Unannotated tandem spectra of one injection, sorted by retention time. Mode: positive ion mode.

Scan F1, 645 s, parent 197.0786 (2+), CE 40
55.0550[6], 57.0705[13], 62.4748[6], 67.0548[9], 69.0706[6], 71.0498[5],
71.0862[6], 81.0704[13], 83.0860[12], 95.0859[16], 97.1013[6], 109.1012[9],
123.1171[7], 132.9030[9], 181.1591[7], 197.0788[100], 300.9367[6], 300.9794[16]

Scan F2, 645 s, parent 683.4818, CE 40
59.0221[14], 90.9769[16], 181.1999[13], 226.2581[15], 263.9081[18], 300.9636[54],
454.4135[15], 615.4962[100]

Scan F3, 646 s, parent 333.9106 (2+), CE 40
55.6311[17], 63.8317[19], 81.2543[20], 133.2808[19], 172.3918[17], 215.3891[20],
215.4167[17], 215.4496[100], 215.4840[43], 300.9554[61], 388.2572[20]

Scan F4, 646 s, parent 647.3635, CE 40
71.9260[3], 71.9311[2], 262.2503[1], 300.9471[1], 647.3620[100]

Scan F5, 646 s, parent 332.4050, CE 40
62.5296[54], 300.9417[100], 300.9860[89]

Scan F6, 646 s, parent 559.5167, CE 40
215.2628[3], 300.9783[1], 559.5167[100]

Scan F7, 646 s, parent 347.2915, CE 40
53.0734[1], 68.8792[1], 70.0921[1], 80.9484[1], 83.9616[1], 90.9578[1],
96.9838[1], 170.0202[1], 300.9406[2], 300.9838[2], 347.2921[100]

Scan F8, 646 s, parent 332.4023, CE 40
260.9783[41], 300.9443[77], 300.9837[100]

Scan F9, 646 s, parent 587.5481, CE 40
55.0548[1], 57.0704[1], 67.0547[1], 69.0703[1], 81.0702[1], 95.0858[1],
109.1011[1], 282.2798[1], 300.9363[1], 300.9800[1], 519.2628[1], 587.5484[100]

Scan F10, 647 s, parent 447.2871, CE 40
90.9767[1], 106.9505[1], 188.0445[7], 189.0523[1], 242.9246[1], 243.0984[1],
300.9412[1], 300.9840[1], 345.2285[1], 447.2849[100]

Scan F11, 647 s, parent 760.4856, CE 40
60.0814[4], 86.0968[21], 124.9374[12], 124.9997[17], 142.9479[3], 184.0729[100],
185.0766[3], 437.2031[28]

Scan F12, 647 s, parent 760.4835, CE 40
60.0815[4], 86.0969[21], 124.9376[11], 124.9999[18], 184.0732[100], 185.0769[3],
437.2039[26], 760.4738[15]

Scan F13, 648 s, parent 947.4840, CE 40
81.0703[4], 124.9373[6], 164.9303[5], 268.9795[5], 286.9901[100], 300.9569[11],
304.9985[4], 308.9703[7], 461.2024[9], 710.7018[4], 879.4965[72], 880.4915[3]

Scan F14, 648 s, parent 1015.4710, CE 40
124.9372[5], 164.9305[10], 196.9972[4], 268.9815[9], 286.9903[100], 290.9613[9],
300.8991[5], 300.9612[19], 301.0224[7], 308.9724[16], 376.9597[23], 437.2017[5],
461.2091[7], 590.5889[4], 633.9979[4], 634.3451[5], 879.4958[72], 880.4932[7]

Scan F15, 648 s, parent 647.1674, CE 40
71.9260[47], 71.9312[33], 300.9750[35], 647.1638[100]

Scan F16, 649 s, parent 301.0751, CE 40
171.0059[3], 189.0159[3], 245.0780[7], 301.0773[100]

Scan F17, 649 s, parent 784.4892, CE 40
60.0815[4], 86.0969[22], 124.9376[5], 124.9999[18], 184.0732[100], 185.0769[3]

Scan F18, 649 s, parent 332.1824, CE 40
113.1241[15], 210.7636[16], 266.7044[17], 267.2074[18], 300.9731[100]

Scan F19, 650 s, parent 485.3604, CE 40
53.9268[3], 53.9301[2], 90.9770[1], 219.0627[1], 300.9773[1], 485.3602[100]

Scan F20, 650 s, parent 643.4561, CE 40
57.0343[37], 57.0706[62], 67.0548[39], 71.0863[35], 81.0705[47], 95.0860[55],
300.9717[100], 331.1886[78], 332.2914[32], 333.2953[31], 337.2744[38], 341.3055[49],
359.2543[44]

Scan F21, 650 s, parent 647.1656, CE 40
71.9259[35], 71.9311[27], 300.9603[12], 647.1641[100]

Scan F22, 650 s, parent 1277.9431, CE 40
300.9613[14], 615.4927[24], 685.4351[100], 686.4383[10], 710.3801[5]

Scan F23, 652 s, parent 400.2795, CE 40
57.0707[5], 81.0704[4], 90.9771[100], 128.9539[4], 300.9631[8], 332.2923[56],
333.2961[4], 345.0674[5]

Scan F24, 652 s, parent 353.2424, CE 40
56.9656[2], 80.9484[4], 90.9772[4], 128.8598[1], 132.0851[1], 158.9650[1],
179.1064[1], 216.9230[1], 226.9513[1], 261.2211[1], 283.0768[1], 300.9788[1],
303.6679[1], 321.1737[1], 321.2091[3], 339.2210[5], 353.2442[100]

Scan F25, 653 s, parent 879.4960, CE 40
124.9376[6], 142.9479[3], 268.9793[6], 286.9902[100], 300.9576[3], 305.0014[4],
437.2039[3], 461.2044[5], 879.4985[40]

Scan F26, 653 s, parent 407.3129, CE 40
57.0705[1], 81.0703[1], 95.0859[1], 109.1011[1], 135.0030[2], 300.9596[2],
347.2918[1], 407.3121[100]

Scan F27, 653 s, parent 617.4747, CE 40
67.0548[64], 81.0705[78], 95.0860[100], 300.9496[62], 300.9870[52]

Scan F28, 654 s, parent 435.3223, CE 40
214.2351[100], 299.1956[39]

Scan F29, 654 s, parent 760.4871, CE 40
60.0815[4], 86.0969[20], 124.9375[4], 124.9999[18], 184.0731[100], 185.0769[4],
437.2036[9]

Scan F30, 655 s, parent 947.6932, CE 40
67.0548[4], 95.0858[3], 124.9376[6], 164.9300[5], 268.9799[6], 286.9901[100],
300.9597[8], 304.9997[5], 308.9725[6], 437.2040[4], 461.2045[4], 859.6061[3],
879.4967[58], 880.4984[17], 929.6888[3], 947.6937[55]

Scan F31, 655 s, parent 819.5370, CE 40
64.9736[4], 68.0483[4], 69.9120[5], 86.0968[8], 89.1133[5], 184.0744[16],
213.7549[20], 213.7808[62], 300.9369[8], 300.9737[19], 546.0976[5], 624.2551[5],
819.5372[100]

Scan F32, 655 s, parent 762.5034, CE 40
55.0550[10], 67.0549[29], 69.0705[9], 81.0704[31], 86.0968[12], 95.0859[23],
100.1124[11], 120.9661[93], 124.9999[9], 164.0082[100], 184.0733[55], 185.0773[14],
426.2377[14], 437.2034[16], 457.2319[22], 621.4849[41], 719.4604[26], 762.4979[58]

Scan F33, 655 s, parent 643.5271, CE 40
57.0705[1], 67.0549[1], 69.0707[1], 81.0703[1], 95.0861[1], 97.1016[1],
109.1014[1], 237.0788[1], 300.9574[2], 303.2300[1], 331.1880[1], 341.3050[1],
359.2549[1], 428.9176[1], 643.5362[100]

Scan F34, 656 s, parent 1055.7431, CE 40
84.9618[5], 113.9313[5], 178.0097[5], 213.7724[89], 213.8122[6], 300.9767[18],
393.2960[41], 685.4327[100], 784.4902[10]

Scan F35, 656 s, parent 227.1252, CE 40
90.9770[100], 158.9641[18]

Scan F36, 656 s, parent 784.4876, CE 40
60.0815[4], 86.0968[21], 124.9375[3], 124.9998[18], 184.0731[100], 185.0768[4]

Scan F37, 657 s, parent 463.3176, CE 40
139.0756[1], 300.9686[3], 327.2254[1], 445.3709[1], 463.3170[100]

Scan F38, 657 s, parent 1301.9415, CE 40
300.9549[6], 639.4954[45], 640.4979[4], 685.4346[100], 686.4382[12]

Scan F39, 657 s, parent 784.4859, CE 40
60.0815[4], 86.0969[21], 124.9377[4], 124.9999[18], 167.9796[3], 184.0732[100],
185.0770[4]

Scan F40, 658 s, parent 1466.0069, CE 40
168.9114[6], 205.1116[6], 286.2969[6], 300.9145[14], 300.9745[41], 301.0330[6],
307.7009[6], 521.3080[12], 523.3166[8], 716.7300[10], 803.5633[94], 804.5675[100],
805.5720[9], 813.2656[7]

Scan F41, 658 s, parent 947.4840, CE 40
67.0548[5], 81.0704[5], 95.0859[3], 124.9380[4], 164.9305[5], 268.9795[7],
286.9903[100], 300.9745[18], 305.0008[5], 308.9709[6], 437.2050[4], 461.2028[6],
715.0950[4], 715.2449[4], 859.6067[3], 879.4963[73], 880.4979[5]

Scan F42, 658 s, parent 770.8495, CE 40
60.0815[4], 86.0969[22], 90.9773[3], 124.9998[19], 184.0733[100], 185.0775[4],
215.1784[9], 226.9516[3]

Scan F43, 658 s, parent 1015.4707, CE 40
124.9370[6], 164.9305[17], 268.9789[9], 286.9900[100], 290.9615[8], 300.9689[19],
308.9726[18], 326.9839[3], 358.9461[3], 376.9597[32], 461.2036[5], 492.5141[3],
709.5272[6], 879.4956[86], 880.4965[8]

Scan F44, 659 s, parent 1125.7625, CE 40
100.1090[4], 114.1339[4], 124.9373[4], 176.1941[4], 191.8490[5], 216.0123[37],
300.9531[11], 318.8478[4], 350.3408[4], 463.3182[56], 685.4338[100], 686.4302[6],
785.4833[12]

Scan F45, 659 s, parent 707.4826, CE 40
146.9823[6], 184.0743[10], 300.9373[17], 300.9806[37], 439.2041[9], 607.3835[7],
639.4972[67], 640.4879[6], 684.9854[6], 707.4922[100]

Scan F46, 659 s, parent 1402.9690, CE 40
150.1053[7], 190.8359[6], 300.9754[20], 599.5022[100], 600.5048[9], 1188.3641[8]

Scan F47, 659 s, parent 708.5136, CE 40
57.0707[22], 105.9307[15], 184.0744[20], 282.0830[15], 300.9501[100], 327.0782[78],
379.9244[16], 383.1416[38], 439.2030[76], 495.2656[91], 551.3266[20], 607.3922[70],
640.4924[73], 663.4517[57], 677.4638[19]

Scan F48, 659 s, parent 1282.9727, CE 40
210.9910[5], 228.0531[5], 248.9908[5], 300.9716[43], 619.5193[9], 685.4330[79],
686.4373[100], 687.4409[21], 688.4407[7], 710.0125[13], 710.1403[11], 1282.9751[6]

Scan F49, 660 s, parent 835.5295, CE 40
59.8899[28], 67.0549[53], 81.0703[50], 86.0967[70], 146.9814[71], 184.0733[58],
205.1757[30], 300.8649[27], 300.9778[100], 575.5060[57], 710.7371[38], 778.8671[39]

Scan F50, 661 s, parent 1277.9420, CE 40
300.9487[5], 615.4940[27], 685.4349[100], 686.4372[10]

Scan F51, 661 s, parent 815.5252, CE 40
60.0816[4], 86.0969[22], 98.9845[3], 124.9999[20], 184.0734[100], 185.0768[12],
815.5179[25]

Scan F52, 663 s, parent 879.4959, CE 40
124.9376[6], 268.9796[6], 286.9902[100], 305.0013[4], 437.2029[3], 461.2036[5],
879.4969[39]

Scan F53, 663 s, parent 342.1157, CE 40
57.0704[1], 71.0861[1], 90.9772[2], 283.2640[1], 300.9414[2], 300.9858[2],
342.1158[100]

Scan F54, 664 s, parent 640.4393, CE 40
63.8868[14], 300.9490[100], 300.9904[34]

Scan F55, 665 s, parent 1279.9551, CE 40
300.9644[14], 616.4974[6], 617.5132[14], 685.4344[100], 686.4383[26], 687.4444[12],
711.0305[3], 1279.9398[5]

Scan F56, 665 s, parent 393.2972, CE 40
215.9617[3], 281.1724[1], 300.9652[1], 393.2972[100]

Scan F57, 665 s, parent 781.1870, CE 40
60.0815[4], 86.0969[25], 124.9999[18], 146.9817[10], 184.0733[100], 185.0769[4],
597.4858[4], 721.4773[3], 781.1909[3]

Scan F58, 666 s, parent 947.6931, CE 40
67.0547[5], 79.0545[3], 81.0705[7], 95.0857[4], 124.9375[6], 164.9303[4],
268.9783[7], 286.9902[100], 287.9943[4], 300.9552[9], 304.9993[4], 308.9700[6],
461.2022[6], 709.8858[3], 859.5934[7], 879.4957[57], 880.5007[15], 947.6938[77]

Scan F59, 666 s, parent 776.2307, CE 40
60.0815[4], 73.0475[6], 86.0970[21], 91.0578[6], 124.9377[5], 125.0001[17],
184.0735[100], 185.0770[7], 186.0789[4], 225.0435[5], 285.0108[3], 299.0611[5],
300.9361[3], 300.9796[6], 355.0693[7], 359.0284[4], 371.1022[4], 437.2033[9]

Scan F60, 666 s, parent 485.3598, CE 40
53.9269[2], 53.9297[3], 55.0548[2], 90.9772[2], 97.1339[1], 213.7778[2],
213.8123[7], 213.8515[6], 213.8828[2], 300.9429[3], 300.9795[1], 324.0248[2],
419.2869[1], 467.3523[1], 485.3599[100]

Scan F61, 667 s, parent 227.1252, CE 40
90.9770[100], 158.9641[18], 227.1248[3]

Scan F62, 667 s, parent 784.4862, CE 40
60.0815[4], 86.0969[20], 124.9376[17], 124.9999[19], 142.9480[4], 184.0732[100],
185.0767[4], 461.2034[39], 784.4773[23]

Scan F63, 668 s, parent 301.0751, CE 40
59.0787[2], 189.0161[2], 245.0784[5], 268.9781[2], 269.0638[2], 270.9755[2],
284.9922[3], 287.0061[2], 301.0774[100]

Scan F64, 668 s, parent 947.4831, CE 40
67.0549[4], 81.0703[4], 95.0858[5], 124.9376[8], 142.9482[3], 164.9301[4],
215.8085[12], 268.9802[6], 286.9903[100], 305.0011[4], 308.9732[6], 437.2050[3],
461.2031[7], 859.6151[4], 879.4965[73], 880.5023[7], 929.6844[3]

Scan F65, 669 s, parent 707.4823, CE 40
81.0702[9], 90.9772[11], 184.0743[13], 205.2615[9], 300.9641[82], 309.6992[10],
639.4944[100], 640.5015[15]

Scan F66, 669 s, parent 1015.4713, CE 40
124.9371[8], 158.0737[4], 164.9301[14], 215.1573[15], 215.1834[31], 268.9809[6],
286.9544[6], 286.9905[100], 290.9613[8], 300.9658[13], 305.0000[4], 308.9708[17],
376.9587[24], 437.2014[5], 461.1955[5], 879.4955[83], 880.4874[6]

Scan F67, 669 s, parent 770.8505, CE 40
60.0814[4], 86.0970[21], 90.9772[4], 125.0001[18], 184.0735[100], 185.0769[5],
214.8635[6]

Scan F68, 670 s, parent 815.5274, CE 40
60.0815[4], 86.0969[21], 125.0000[17], 184.0734[100], 185.0770[13], 815.5244[19]

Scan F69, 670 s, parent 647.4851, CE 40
55.0552[1], 57.0704[1], 71.9265[3], 71.9302[1], 71.9398[3], 71.9444[3],
71.9482[2], 71.9520[2], 95.0858[2], 226.1221[1], 300.9628[3], 335.2195[4],
337.2361[2], 341.7817[1], 391.2524[2], 423.0356[1], 559.5569[1], 647.4822[100]

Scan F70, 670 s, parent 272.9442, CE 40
90.9771[100], 204.9570[19]

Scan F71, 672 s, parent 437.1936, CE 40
60.9772[1], 90.9766[3], 214.1783[2], 214.2179[5], 214.2578[1], 300.9615[2],
301.2112[5], 303.1180[1], 369.1956[2], 398.7910[1], 437.1909[100]

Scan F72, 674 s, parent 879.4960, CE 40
124.9376[6], 268.9796[6], 286.9901[100], 305.0001[4], 461.2036[5], 879.4955[40]

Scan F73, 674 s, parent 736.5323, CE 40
60.0813[2], 86.0969[8], 87.1000[2], 124.9999[7], 146.9815[1], 184.0734[39],
185.0769[10], 186.0784[4], 236.1495[3], 300.9488[4], 320.2535[2], 329.2426[2],
433.2336[2], 465.2192[1], 482.3075[5], 710.3246[1], 710.4538[1], 736.5311[100]

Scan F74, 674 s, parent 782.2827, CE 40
60.0815[4], 86.0969[23], 124.9999[17], 146.9818[7], 184.0733[100]

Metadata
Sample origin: Triticum aestivum
Acquired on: Thermo Q Exactive HF-X Orbitrap
Strain: Zhoumai 22
Extract: 80% methanol
Method: positive polarity, C18
Material: grain
Sample: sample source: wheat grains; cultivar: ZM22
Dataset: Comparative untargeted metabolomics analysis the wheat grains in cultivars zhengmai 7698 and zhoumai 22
